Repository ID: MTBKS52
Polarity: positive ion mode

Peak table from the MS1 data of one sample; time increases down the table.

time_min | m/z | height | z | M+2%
14.68 | 468.473 | 1.0e1 | - | -
14.69 | 897.420 | 1.7e1 | - | -
14.69 | 529.386 | 1.3e1 | - | -
14.70 | 448.256 | 4.4e1 | - | -
14.70 | 290.612 | 1.4e1 | - | -
14.70 | 594.593 | 1.2e1 | - | -
14.70 | 601.551 | 1.0e1 | - | -
14.71 | 840.496 | 1.7e1 | - | -
14.71 | 861.492 | 1.0e1 | - | -
14.71 | 520.492 | 1.3e1 | - | -
14.71 | 641.118 | 1.0e1 | - | -
14.72 | 592.575 | 1.7e1 | - | -
14.72 | 117.960 | 1.1e1 | - | -
14.73 | 539.198 | 4.2e1 | - | -
14.73 | 271.100 | 2.0e1 | - | -
14.73 | 576.533 | 1.6e1 | - | -
14.73 | 478.451 | 1.1e1 | - | -
14.74 | 113.017 | 3.7e1 | - | -
14.74 | 496.479 | 2.5e1 | - | -
14.74 | 541.196 | 2.4e1 | - | -
14.75 | 286.912 | 1.4e1 | - | -
14.75 | 650.665 | 1.0e1 | - | -
14.75 | 498.503 | 1.0e1 | - | -
14.76 | 895.418 | 2.7e1 | - | -
14.76 | 271.095 | 1.5e1 | - | -
14.76 | 636.637 | 1.1e1 | - | -
14.76 | 539.190 | 4.6e1 | - | -
14.76 | 538.545 | 1.9e1 | - | -
14.76 | 634.619 | 1.3e1 | - | -
14.77 | 182.968 | 3.3e1 | - | -
14.77 | 158.964 | 1.6e1 | - | -
14.77 | 484.482 | 1.5e1 | - | -
14.78 | 466.269 | 3.3e1 | - | -
14.78 | 145.959 | 2.6e1 | - | -
14.78 | 639.141 | 1.6e1 | - | -
14.78 | 600.549 | 1.0e1 | - | -
14.79 | 448.249 | 3.3e1 | - | -
14.79 | 620.617 | 1.6e1 | - | -
14.79 | 582.586 | 1.5e1 | - | -
14.79 | 101.963 | 1.0e1 | - | -
14.81 | 592.580 | 2.5e1 | - | -
14.81 | 664.679 | 1.2e1 | - | -
14.82 | 568.579 | 1.6e1 | - | -
14.82 | 644.617 | 1.5e1 | - | -
14.82 | 604.582 | 1.4e1 | - | -
14.82 | 564.551 | 1.9e1 | - | -
14.82 | 286.912 | 1.8e1 | - | -
14.82 | 408.376 | 1.1e1 | - | -
14.83 | 110.019 | 1.9e1 | - | -
14.83 | 896.433 | 1.7e1 | - | -
14.83 | 897.420 | 1.6e1 | 1 | -
14.83 | 618.597 | 1.4e1 | - | -
14.83 | 467.272 | 1.1e1 | - | -
14.84 | 505.260 | 4.1e1 | 1 | -
14.84 | 522.503 | 2.1e1 | - | -
14.84 | 622.618 | 1.9e1 | - | -
14.84 | 455.426 | 1.1e1 | - | -
14.85 | 608.613 | 2.6e1 | - | -
14.85 | 620.622 | 1.8e1 | - | -
14.85 | 117.964 | 1.6e1 | - | -
14.85 | 523.504 | 1.5e1 | - | -
14.85 | 540.553 | 1.3e1 | - | -
14.85 | 607.607 | 1.2e1 | - | -
14.86 | 895.430 | 2.6e1 | - | -
14.86 | 576.554 | 2.0e1 | - | -
14.86 | 182.198 | 1.5e1 | - | -
14.86 | 112.095 | 1.2e1 | - | -
14.86 | 495.482 | 1.1e1 | - | -
14.86 | 478.437 | 1.0e1 | - | -
14.86 | 101.967 | 1.0e1 | - | -
14.87 | 552.544 | 2.0e1 | - | -
14.87 | 661.648 | 1.0e1 | - | -
14.87 | 113.018 | 4.2e1 | - | -
14.87 | 506.472 | 1.7e1 | - | -
14.87 | 619.604 | 1.2e1 | - | -
14.88 | 282.283 | 4.3e1 | - | -
14.88 | 245.885 | 3.6e1 | - | -
14.88 | 100.962 | 1.3e1 | - | -
14.89 | 536.524 | 2.4e1 | - | -
14.89 | 568.570 | 1.5e1 | - | -
14.89 | 537.514 | 1.3e1 | - | -
14.90 | 532.495 | 2.0e1 | - | -
14.90 | 470.475 | 1.6e1 | - | -
14.90 | 167.993 | 1.4e1 | - | -
14.90 | 512.513 | 1.4e1 | - | -
14.91 | 480.444 | 1.6e1 | - | -
14.92 | 494.473 | 2.1e1 | - | -
14.92 | 482.470 | 2.0e1 | - | -
14.92 | 453.789 | 1.7e1 | - | -
14.92 | 605.580 | 1.1e1 | - | -
14.93 | 284.915 | 3.8e1 | - | -
14.93 | 541.200 | 2.0e1 | - | -
14.93 | 646.632 | 1.8e1 | - | -
14.93 | 840.529 | 1.8e1 | - | -
14.93 | 539.536 | 1.3e1 | - | -
14.93 | 571.465 | 1.2e1 | - | -
14.93 | 182.966 | 4.1e1 | - | -
14.93 | 256.922 | 1.8e1 | - | -
14.93 | 182.192 | 1.4e1 | - | -
14.94 | 562.529 | 2.4e1 | - | -
14.94 | 576.553 | 1.9e1 | - | -
14.94 | 624.660 | 1.6e1 | - | -
14.94 | 113.965 | 1.3e1 | - | -
14.94 | 690.679 | 1.0e1 | - | -
14.95 | 606.599 | 2.9e1 | - | -
14.95 | 572.526 | 1.7e1 | - | -
14.95 | 512.502 | 1.6e1 | - | -
14.95 | 530.484 | 1.2e1 | - | -
14.96 | 505.248 | 2.7e1 | - | -
14.96 | 495.472 | 1.5e1 | - | -
14.96 | 621.601 | 1.2e1 | - | -
14.96 | 401.281 | 1.1e1 | - | -
14.96 | 927.227 | 1.1e1 | - | -
14.96 | 659.616 | 9.8e0 | - | -
14.96 | 605.588 | 9.1e0 | - | -
14.97 | 539.194 | 2.0e1 | - | -
14.97 | 498.509 | 1.5e1 | - | -
14.97 | 896.421 | 1.3e1 | - | -
14.97 | 497.491 | 1.1e1 | - | -
14.97 | 456.461 | 1.0e1 | - | -
14.98 | 165.993 | 3.2e1 | - | -
14.98 | 144.985 | 3.1e1 | - | -
14.98 | 522.510 | 2.2e1 | - | -
14.98 | 156.997 | 1.3e1 | - | -
14.98 | 549.512 | 1.2e1 | - | -
14.98 | 857.527 | 1.1e1 | - | -
14.98 | 676.662 | 9.1e0 | - | -
14.98 | 245.882 | 3.8e1 | - | -
14.98 | 142.994 | 3.0e1 | - | -
14.98 | 566.564 | 2.7e1 | - | -
14.98 | 524.517 | 2.7e1 | - | -
14.98 | 241.887 | 2.5e1 | - | -
14.98 | 554.563 | 2.4e1 | - | -
14.98 | 508.487 | 2.4e1 | - | -
14.98 | 494.479 | 1.8e1 | - | -
14.98 | 380.338 | 1.6e1 | - | -
14.98 | 688.682 | 1.5e1 | - | -
14.98 | 487.364 | 1.0e1 | - | -
14.99 | 648.631 | 1.7e1 | - | -
14.99 | 112.088 | 9.3e0 | - | -
15.00 | 897.425 | 1.5e1 | - | -
15.00 | 660.641 | 1.3e1 | - | -
15.01 | 284.914 | 5.0e1 | - | -
15.01 | 574.537 | 2.1e1 | - | -
15.01 | 596.603 | 2.0e1 | - | -
15.01 | 715.188 | 1.5e1 | - | -
15.01 | 702.687 | 1.1e1 | - | -
15.01 | 102.508 | 1.1e1 | - | -
15.02 | 650.655 | 2.6e1 | - | -
15.02 | 649.641 | 1.7e1 | - | -
15.03 | 648.647 | 2.5e1 | - | -
15.03 | 506.479 | 2.5e1 | - | -
15.03 | 535.514 | 1.6e1 | - | -
15.03 | 518.477 | 1.5e1 | - | -
15.03 | 125.978 | 1.3e1 | - | -
15.04 | 522.500 | 3.0e1 | 1 | -
15.04 | 636.641 | 2.5e1 | - | -
15.04 | 526.537 | 2.4e1 | - | -
15.04 | 638.660 | 1.7e1 | - | -
15.04 | 313.910 | 1.6e1 | - | -
15.04 | 542.560 | 1.4e1 | - | -
15.04 | 591.555 | 1.3e1 | - | -
15.04 | 188.983 | 1.0e1 | - | -
15.05 | 550.538 | 2.7e1 | - | -
15.05 | 592.582 | 2.7e1 | - | -
15.05 | 861.492 | 2.3e1 | - | -
15.05 | 532.487 | 2.2e1 | - | -
15.05 | 484.490 | 1.8e1 | - | -
15.05 | 485.284 | 1.4e1 | - | -
15.05 | 147.947 | 9.4e0 | - | -
15.06 | 284.919 | 4.6e1 | - | -
15.06 | 588.559 | 2.1e1 | - | -
15.06 | 113.522 | 1.0e1 | - | -
15.07 | 549.510 | 1.8e1 | - | -
15.07 | 338.342 | 1.8e1 | - | -
15.07 | 103.958 | 1.5e1 | - | -
15.07 | 102.131 | 1.3e1 | - | -
15.07 | 125.970 | 1.3e1 | - | -
15.07 | 445.332 | 1.2e1 | - | -
15.08 | 554.564 | 2.4e1 | - | -
15.08 | 537.519 | 1.7e1 | - | -
15.08 | 584.618 | 1.3e1 | - | -
15.09 | 145.956 | 4.2e1 | - | -
15.09 | 156.998 | 2.1e1 | - | -
15.09 | 896.427 | 1.7e1 | - | -
15.09 | 492.452 | 1.5e1 | - | -
15.09 | 670.621 | 1.3e1 | - | -
15.09 | 677.663 | 1.2e1 | - | -
15.10 | 506.464 | 2.2e1 | - | -
15.10 | 113.968 | 2.1e1 | - | -
15.10 | 302.983 | 1.3e1 | - | -
15.11 | 541.210 | 3.0e1 | - | -
15.11 | 562.533 | 3.0e1 | - | -
15.11 | 568.574 | 2.9e1 | - | -
15.11 | 534.496 | 2.8e1 | - | -
15.11 | 146.984 | 2.5e1 | - | -
15.11 | 566.570 | 2.5e1 | - | -
15.11 | 664.672 | 2.4e1 | - | -
15.11 | 314.282 | 2.0e1 | - | -
15.11 | 662.654 | 2.0e1 | - | -
